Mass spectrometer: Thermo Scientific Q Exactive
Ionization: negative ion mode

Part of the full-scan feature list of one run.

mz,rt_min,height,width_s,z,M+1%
139.040,6.16,4.2e4,4,-,-
359.171,6.16,4.2e4,6,-,-
114.936,6.17,3.4e5,4,-,-
113.061,6.17,2.8e5,3,-,-
164.039,6.17,1.8e5,14,-,-
311.169,6.17,1.7e5,11,-,-
421.244,6.17,1.0e5,6,-,-
453.234,6.17,6.6e4,3,-,-
479.286,6.17,6.3e4,5,-,-
495.281,6.17,5.9e4,6,-,-
315.145,6.17,5.1e4,3,-,-
532.982,6.17,4.9e4,14,-,-
387.202,6.17,4.5e4,3,-,-
491.286,6.17,4.4e4,4,-,-
614.986,6.17,4.1e4,6,-,-
331.140,6.17,4.0e4,3,-,-
303.145,6.17,3.1e4,9,-,-
361.223,6.17,3.1e4,3,-,-
279.092,6.18,2.4e5,3,-,-
159.002,6.18,2.0e5,6,-,-
393.213,6.18,7.1e4,6,-,-
331.176,6.18,6.7e4,6,-,-
162.028,6.18,3.2e4,3,-,-
215.051,6.19,8.5e4,13,-,-
598.954,6.19,4.6e4,5,-,-
125.061,6.19,3.6e4,55,-,-
167.065,6.19,3.4e4,3,-,-
116.929,6.19,2.3e5,3,-,-
224.166,6.19,8.4e4,8,-,-
164.072,6.19,8.0e4,42,-,-
72.009,6.19,4.8e4,14,-,-
141.055,6.19,4.1e4,5,-,-
109.030,6.19,3.9e4,10,-,-
129.976,6.19,3.9e4,3,-,-
135.045,6.20,1.4e5,204,-,-
94.972,6.20,7.5e4,57,-,-
80.917,6.20,3.9e4,3,-,-
105.955,6.21,2.7e5,27,-,-
158.989,6.21,1.5e5,27,-,-
162.940,6.21,3.8e4,4,-,-
316.979,6.21,3.2e4,5,-,-
148.906,6.22,1.4e5,4,-,-
103.025,6.22,7.5e4,20,-,-
152.919,6.22,7.1e4,19,-,-
450.980,6.22,6.9e4,10,-,-
168.002,6.22,6.3e4,8,-,-
122.025,6.22,5.7e4,22,-,-
87.020,6.22,5.6e4,55,-,-
213.150,6.22,5.3e4,189,-,-
147.963,6.22,4.9e4,7,-,-
516.951,6.22,4.4e4,12,-,-
94.965,6.22,3.1e4,6,-,-
158.939,6.23,3.2e5,18,-,-
230.039,6.23,1.6e5,20,-,-
150.921,6.23,1.1e5,21,-,-
148.970,6.23,9.4e4,6,-,-
119.976,6.23,9.0e4,16,-,-
368.977,6.23,6.8e4,20,-,-
163.941,6.23,5.4e4,17,-,-
145.971,6.24,4.3e4,5,-,-
98.949,6.24,3.9e4,16,-,-
246.981,6.25,1.7e5,60,-,-
101.981,6.25,9.5e4,11,-,-
154.947,6.25,3.6e4,18,-,-
165.038,6.26,3.5e5,19,-,-
87.009,6.26,2.8e5,13,-,-
159.939,6.26,1.6e5,14,-,-
253.086,6.26,9.9e4,14,-,-
193.065,6.26,8.6e4,7,-,-
434.948,6.26,5.2e4,12,-,-
183.005,6.26,4.4e4,32,-,-
105.038,6.26,3.3e4,5,-,-
132.930,6.26,3.3e4,28,-,-
88.004,6.27,2.0e5,19,-,-
168.013,6.27,8.0e4,15,-,-
286.974,6.27,7.1e4,41,-,-
172.958,6.27,7.0e4,20,-,-
130.931,6.27,6.5e4,28,-,-
352.946,6.27,5.8e4,19,-,-
418.325,6.27,5.7e4,23,-,-
159.887,6.28,2.0e5,14,-,-
164.042,6.28,1.7e5,19,-,-
124.984,6.28,1.5e5,10,-,-
161.936,6.28,6.5e4,13,-,-
117.929,6.28,6.0e4,14,-,-
148.950,6.28,5.6e4,25,-,-
110.025,6.28,4.4e4,45,-,-
182.893,6.28,3.9e4,11,-,-
153.031,6.28,3.1e4,20,-,-
127.015,6.28,3.1e4,28,-,-
141.072,6.29,2.0e5,4,-,-
161.885,6.29,7.3e4,14,-,-
158.941,6.29,4.1e4,10,-,-
118.030,6.29,4.0e4,27,-,-
200.023,6.29,3.8e4,13,-,-
112.923,6.30,6.3e4,21,-,-
161.884,6.30,4.3e4,13,-,-
191.020,6.30,3.7e4,18,-,-
72.009,6.31,5.3e4,34,-,-
164.984,6.31,4.8e4,14,-,-
83.001,6.31,4.2e4,9,-,-
110.036,6.31,4.2e4,26,-,-
123.947,6.31,4.1e4,5,-,-
195.077,6.31,4.0e4,16,-,-
145.118,6.31,3.8e4,5,-,-
114.921,6.31,3.3e4,18,-,-
120.987,6.31,3.2e4,130,-,-
188.056,6.32,1.2e5,7,-,-
123.858,6.32,7.4e4,8,-,-
125.854,6.32,5.2e4,5,-,-
125.036,6.32,4.1e4,20,-,-
145.005,6.33,6.5e4,7,-,-
167.016,6.33,4.0e4,14,-,-
118.993,6.33,3.2e4,16,-,-
157.994,6.34,9.0e4,25,-,-
83.050,6.34,3.3e4,18,-,-
314.946,6.34,3.2e4,19,-,-
139.897,6.35,1.3e5,20,-,-
236.971,6.35,8.0e4,23,-,-
231.087,6.35,7.7e4,45,-,-
158.911,6.35,5.6e4,20,-,-
217.108,6.35,4.9e4,52,-,-
289.039,6.35,4.2e4,15,-,-
201.983,6.35,4.0e4,14,-,-
142.925,6.35,3.9e4,12,-,-
92.034,6.35,3.7e4,37,-,-
159.030,6.35,3.1e4,6,-,-
76.012,6.35,3.0e4,24,-,-
163.988,6.35,3.0e4,15,-,-
127.040,6.36,1.1e5,58,-,-
123.946,6.36,8.7e4,10,-,-
145.118,6.36,7.3e4,5,-,-
90.028,6.36,5.6e4,16,-,-
217.105,6.36,3.1e4,11,-,-
202.026,6.37,1.7e5,25,-,-
203.093,6.37,6.8e4,149,-,-
169.051,6.37,3.8e4,18,-,-
139.020,6.37,3.6e4,14,-,-
119.077,6.37,3.4e4,42,-,-
413.053,6.37,3.1e4,9,-,-
156.912,6.38,1.7e5,21,-,-
177.077,6.38,1.2e5,12,-,-
249.047,6.38,9.0e4,15,-,-
135.971,6.38,8.2e4,21,-,-
317.161,6.38,3.6e4,14,-,-
103.040,6.39,2.8e5,77,-,-
203.023,6.39,1.8e5,27,-,-
309.068,6.39,1.1e5,17,-,-
116.035,6.39,1.0e5,23,-,-
233.103,6.39,6.6e4,35,-,-
146.059,6.39,5.5e4,17,-,-
203.930,6.39,4.0e4,14,-,-
101.072,6.39,4.0e4,12,-,-
191.092,6.39,3.7e4,14,-,-
160.061,6.39,3.0e4,20,-,-
174.992,6.40,2.4e5,23,-,-
213.015,6.40,6.1e4,20,-,-
331.050,6.40,5.3e4,15,-,-
141.895,6.40,4.4e4,14,-,-
391.071,6.40,3.7e4,16,-,-
118.994,6.40,3.6e4,14,-,-
234.976,6.41,2.0e5,29,-,-
143.046,6.41,1.5e5,11,-,-
259.119,6.41,1.2e5,171,-,-
167.044,6.41,8.7e4,17,-,-
135.030,6.41,4.5e4,14,-,-
149.046,6.41,4.1e4,14,-,-
196.073,6.41,3.8e4,42,-,-
313.113,6.41,3.6e4,9,-,-
215.092,6.42,1.3e5,15,-,-
106.041,6.42,5.6e4,19,-,-
127.077,6.42,3.9e4,113,-,-
163.061,6.42,3.6e4,17,-,-
99.009,6.43,1.9e5,11,-,-
161.082,6.43,7.1e4,12,-,-
228.068,6.43,4.6e4,16,-,-
141.894,6.43,3.5e4,18,-,-
159.066,6.44,2.4e5,54,-,-
136.862,6.44,2.1e5,17,-,-
179.919,6.44,1.0e5,22,-,-
271.888,6.44,3.2e4,15,-,-
241.108,6.44,3.1e4,32,-,-
182.921,6.45,3.1e5,11,-,-
99.926,6.45,2.7e5,18,-,-
143.915,6.45,2.3e5,17,-,-
184.919,6.45,1.2e5,14,-,-
220.996,6.45,7.4e4,22,-,-
181.917,6.45,5.0e4,20,-,-
256.996,6.45,4.7e4,21,-,-
181.927,6.45,3.6e4,10,-,-
138.860,6.46,1.6e5,14,-,-
159.869,6.46,9.6e4,12,-,-
125.855,6.46,6.4e4,9,-,-
130.051,6.46,6.4e4,28,-,-
102.020,6.46,3.9e4,16,-,-
269.889,6.46,3.8e4,15,-,-
204.968,6.46,3.2e4,14,-,-
143.071,6.47,2.6e5,209,-,-
157.872,6.47,2.3e5,14,-,-
157.871,6.47,1.3e5,12,-,-
